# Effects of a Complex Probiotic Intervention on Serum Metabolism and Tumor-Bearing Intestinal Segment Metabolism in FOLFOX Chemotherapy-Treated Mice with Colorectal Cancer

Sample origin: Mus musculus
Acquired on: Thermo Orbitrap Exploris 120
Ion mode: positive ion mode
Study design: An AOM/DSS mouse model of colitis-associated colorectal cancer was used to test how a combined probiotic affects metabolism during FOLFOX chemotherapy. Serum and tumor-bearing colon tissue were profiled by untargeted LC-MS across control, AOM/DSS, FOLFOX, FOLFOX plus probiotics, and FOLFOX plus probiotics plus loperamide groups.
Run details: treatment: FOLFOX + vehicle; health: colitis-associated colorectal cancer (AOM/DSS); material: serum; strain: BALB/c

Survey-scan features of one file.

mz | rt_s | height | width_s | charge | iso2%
281.196 | 23 | 7.3e6 | 3 | 1 | -
191.081 | 23 | 4.8e6 | 3 | - | -
137.071 | 23 | 3.9e6 | 3 | - | -
346.168 | 23 | 3.8e6 | 2 | - | -
130.065 | 23 | 3.6e6 | 3 | - | -
319.227 | 24 | 2.1e7 | 3 | - | -
173.071 | 24 | 1.4e7 | 3 | 1 | -
301.216 | 24 | 1.0e7 | 3 | - | -
343.227 | 24 | 7.8e6 | 3 | 1 | -
189.149 | 24 | 5.9e6 | 3 | - | -
171.138 | 24 | 5.8e6 | 3 | - | -
316.321 | 25 | 5.1e7 | 2 | 1 | -
330.337 | 25 | 3.5e7 | 2 | - | -
209.138 | 25 | 1.3e7 | 3 | - | -
303.232 | 25 | 1.2e7 | 2 | - | -
175.087 | 25 | 1.2e7 | 4 | 1 | -
267.180 | 25 | 7.5e6 | 2 | - | -
327.232 | 25 | 4.7e6 | 3 | - | -
325.248 | 25 | 3.8e6 | 2 | - | -
158.060 | 25 | 3.4e6 | 5 | - | -
274.274 | 25 | 7.5e8 | 2 | 1 | 2
288.290 | 25 | 1.3e8 | 3 | 1 | -
302.305 | 25 | 6.3e7 | 3 | 1 | -
192.159 | 25 | 2.0e7 | 3 | 1 | -
349.237 | 25 | 5.5e6 | 2 | - | -
681.494 | 25 | 3.4e6 | 3 | - | -
318.300 | 26 | 3.4e8 | 3 | 1 | -
362.326 | 26 | 1.3e8 | 3 | 1 | -
246.243 | 26 | 2.3e7 | 2 | 1 | -
74.096 | 26 | 1.6e7 | 13 | 1 | -
89.071 | 26 | 1.2e7 | 3 | - | -
906.573 | 26 | 6.6e6 | 2 | - | -
792.553 | 26 | 3.5e6 | 3 | 1 | -
700.572 | 27 | 4.5e7 | 2 | - | -
808.641 | 27 | 1.0e7 | 6 | - | -
290.269 | 27 | 8.8e6 | 3 | 1 | -
682.561 | 27 | 5.1e6 | 2 | - | -
123.055 | 27 | 4.1e7 | 3 | 1 | -
195.123 | 27 | 3.5e7 | 3 | 1 | -
406.353 | 27 | 2.9e7 | 3 | 1 | -
731.606 | 27 | 1.3e7 | 8 | 1 | 15
811.668 | 27 | 9.6e6 | 7 | 1 | -
729.590 | 27 | 8.6e6 | 7 | 1 | -
151.096 | 27 | 6.1e6 | 3 | 1 | -
217.105 | 27 | 5.8e6 | 3 | - | -
703.575 | 28 | 8.1e7 | 7 | 1 | 17
218.211 | 28 | 4.7e7 | 3 | 1 | -
127.080 | 28 | 2.8e7 | 3 | 1 | -
813.684 | 28 | 1.2e7 | 7 | 1 | 17
262.237 | 28 | 1.2e7 | 3 | 1 | -
450.379 | 28 | 1.2e7 | 3 | 1 | -
701.559 | 28 | 9.9e6 | 7 | 1 | -
239.149 | 28 | 8.4e6 | 3 | 1 | -
78.175 | 28 | 4.1e6 | 6 | - | -
689.559 | 28 | 3.6e6 | 8 | 1 | 13
282.279 | 29 | 9.9e6 | 3 | 1 | -
300.290 | 29 | 9.5e6 | 3 | 1 | -
494.405 | 29 | 5.8e6 | 3 | 1 | -
344.228 | 30 | 6.8e6 | 3 | 1 | -
92.845 | 30 | 3.8e6 | 8 | - | -
89.619 | 31 | 1.1e7 | 5 | - | -
90.067 | 31 | 9.7e6 | 5 | - | -
388.254 | 31 | 9.5e6 | 3 | 1 | -
761.588 | 31 | 5.4e7 | 8 | - | -
92.734 | 31 | 1.1e7 | 5 | - | -
87.400 | 31 | 9.8e6 | 7 | - | -
432.280 | 31 | 9.1e6 | 3 | 1 | -
84.286 | 31 | 9.0e6 | 5 | - | -
846.638 | 31 | 8.5e6 | 3 | 1 | -
84.510 | 31 | 5.1e6 | 3 | - | -
84.397 | 31 | 4.1e6 | 7 | - | -
818.605 | 32 | 3.1e7 | 3 | 1 | -
854.569 | 32 | 2.0e7 | 2 | 1 | -
816.590 | 32 | 7.9e6 | 3 | 1 | -
822.635 | 32 | 7.1e6 | 3 | 1 | -
878.570 | 32 | 6.1e6 | 3 | - | -
476.306 | 32 | 4.9e6 | 3 | 1 | -
153.066 | 32 | 4.6e6 | 2 | - | -
790.574 | 33 | 2.5e7 | 3 | 1 | -
856.581 | 33 | 2.5e7 | 3 | 1 | -
766.574 | 33 | 2.3e7 | 3 | 1 | -
794.605 | 33 | 1.9e7 | 3 | 1 | 28
848.615 | 33 | 1.8e7 | 3 | 1 | 16
792.589 | 33 | 1.6e7 | 4 | 1 | -
872.555 | 33 | 1.5e7 | 3 | 1 | 20
92.957 | 33 | 1.1e7 | 3 | - | -
860.615 | 33 | 1.1e7 | 3 | - | -
92.510 | 33 | 9.8e6 | 3 | - | -
862.630 | 33 | 6.2e6 | 3 | - | -
834.600 | 33 | 1.7e9 | 3 | 1 | 18
810.600 | 33 | 1.2e9 | 3 | 1 | 16
832.584 | 33 | 2.2e8 | 3 | 1 | -
92.734 | 33 | 7.6e7 | 3 | - | -
90.067 | 33 | 5.2e7 | 3 | - | -
820.584 | 33 | 5.0e7 | 3 | 1 | 17
92.845 | 33 | 4.2e7 | 3 | - | -
830.568 | 33 | 2.0e7 | 3 | 1 | -
824.612 | 33 | 9.0e6 | 3 | 1 | 15
848.555 | 33 | 8.6e6 | 3 | 1 | 24
90.291 | 33 | 6.2e6 | 4 | - | -
87.064 | 33 | 4.5e6 | 5 | 1 | -
806.569 | 34 | 2.2e9 | 3 | 1 | 19
89.619 | 34 | 1.1e8 | 3 | - | -
89.730 | 34 | 5.7e7 | 2 | - | -
90.067 | 34 | 5.1e7 | 3 | - | -
86.952 | 34 | 3.1e7 | 2 | - | -
796.583 | 34 | 2.4e7 | 3 | 1 | 25
828.551 | 34 | 2.2e7 | 3 | 1 | -
844.524 | 34 | 1.5e7 | 3 | 1 | 19
89.842 | 34 | 1.4e7 | 3 | - | -
90.290 | 34 | 6.2e6 | 3 | - | -
332.331 | 34 | 5.3e6 | 3 | - | -
782.569 | 35 | 9.8e8 | 3 | 1 | 30
89.731 | 35 | 4.9e7 | 3 | - | -
804.552 | 35 | 2.3e7 | 3 | 1 | -
87.064 | 35 | 2.3e7 | 3 | - | -
87.512 | 35 | 1.1e7 | 2 | - | -
89.843 | 35 | 1.1e7 | 4 | - | -
820.525 | 35 | 7.4e6 | 3 | 1 | 24
86.953 | 35 | 4.7e7 | 3 | - | -
304.299 | 35 | 1.9e7 | 3 | 1 | -
84.621 | 35 | 7.7e6 | 2 | - | -
800.617 | 35 | 7.2e6 | 3 | 1 | -
786.600 | 36 | 1.0e9 | 5 | 1 | 19
87.177 | 36 | 9.5e6 | 4 | - | -
824.559 | 36 | 6.6e6 | 5 | 1 | -
87.288 | 36 | 4.6e6 | 6 | - | -
87.510 | 36 | 3.8e6 | 4 | - | -
772.584 | 37 | 3.9e7 | 5 | 1 | -
746.606 | 37 | 7.8e6 | 5 | 1 | -
758.569 | 37 | 3.3e9 | 5 | 1 | -
760.582 | 37 | 1.4e9 | 5 | 1 | 10
84.286 | 37 | 1.5e8 | 4 | - | -
84.397 | 37 | 7.3e7 | 3 | - | -
84.510 | 37 | 5.8e7 | 3 | - | -
780.552 | 37 | 4.1e7 | 5 | 1 | -
756.553 | 37 | 3.5e7 | 4 | 1 | -
796.525 | 37 | 2.3e7 | 5 | 1 | -
84.621 | 37 | 2.2e7 | 4 | - | -
798.537 | 37 | 9.5e6 | 4 | 1 | 14
81.619 | 37 | 7.6e6 | 3 | - | -
184.073 | 37 | 6.9e6 | 7 | - | -
84.733 | 37 | 4.8e6 | 5 | - | -
770.569 | 37 | 4.7e6 | 5 | 1 | -
769.554 | 37 | 3.5e6 | 5 | 2 | -
748.584 | 37 | 3.4e6 | 4 | 1 | -
734.569 | 38 | 1.6e8 | 4 | 1 | 11
732.553 | 38 | 2.2e7 | 5 | 1 | -
744.553 | 38 | 1.2e7 | 5 | 1 | -
746.569 | 38 | 9.2e6 | 4 | 1 | -
764.523 | 38 | 5.0e6 | 5 | 1 | 28
730.537 | 38 | 4.7e6 | 4 | 1 | -
706.536 | 39 | 3.8e6 | 5 | 1 | -
703.575 | 41 | 1.0e7 | 11 | 1 | -
244.263 | 43 | 3.3e6 | 5 | 1 | -
74.096 | 43 | 1.2e7 | 7 | - | -
230.248 | 45 | 1.1e7 | 5 | 1 | -
74.096 | 47 | 1.2e7 | 3 | 1 | -
111.055 | 47 | 3.7e6 | 14 | - | -
74.096 | 57 | 1.1e7 | 7 | - | -
139.050 | 63 | 9.3e6 | 5 | 1 | -
174.185 | 65 | 4.4e6 | 5 | 1 | -
286.103 | 68 | 1.2e7 | 5 | 1 | 2
833.653 | 68 | 4.4e6 | 13 | 1 | -
809.649 | 69 | 2.2e7 | 32 | 1 | -
154.061 | 69 | 1.5e7 | 5 | 1 | -
777.590 | 69 | 5.1e6 | 15 | 1 | -
363.216 | 69 | 3.6e6 | 5 | 1 | -
114.066 | 70 | 1.2e7 | 2 | - | -
113.034 | 70 | 4.5e6 | 4 | - | -
285.047 | 72 | 5.2e6 | 21 | - | -
446.053 | 72 | 4.2e6 | 29 | - | -
247.092 | 72 | 4.1e6 | 5 | 1 | -
713.066 | 73 | 3.6e7 | 19 | 1 | 82
711.069 | 73 | 3.0e7 | 19 | 1 | -
338.050 | 73 | 1.7e7 | 15 | - | -
709.072 | 73 | 1.6e7 | 19 | 1 | -
342.044 | 73 | 5.6e6 | 16 | - | -
1196.087 | 73 | 4.0e6 | 19 | 1 | -
444.056 | 73 | 3.3e6 | 24 | - | -
717.060 | 74 | 1.6e7 | 19 | 1 | 41
340.047 | 74 | 1.3e7 | 16 | - | -
177.043 | 74 | 8.6e6 | 15 | - | -
336.053 | 74 | 8.5e6 | 15 | - | -
707.075 | 74 | 3.7e6 | 19 | 1 | -
137.046 | 74 | 4.1e8 | 3 | - | -
114.066 | 74 | 3.9e8 | 3 | 1 | -
227.125 | 74 | 1.5e7 | 5 | 1 | -
179.040 | 74 | 7.8e6 | 16 | - | -
115.063 | 74 | 4.6e6 | 5 | 1 | -
250.104 | 75 | 4.1e7 | 6 | 1 | 1
115.069 | 75 | 1.7e7 | 6 | 1 | -
273.084 | 75 | 1.3e7 | 5 | 1 | -
74.096 | 75 | 1.3e7 | 23 | - | -
1194.090 | 75 | 4.9e6 | 19 | - | -
1192.093 | 75 | 4.3e6 | 19 | - | -
138.043 | 76 | 5.9e6 | 8 | - | -
138.049 | 77 | 2.3e7 | 8 | - | -
448.342 | 84 | 4.8e6 | 13 | 1 | -
428.374 | 86 | 8.1e6 | 11 | 1 | 5
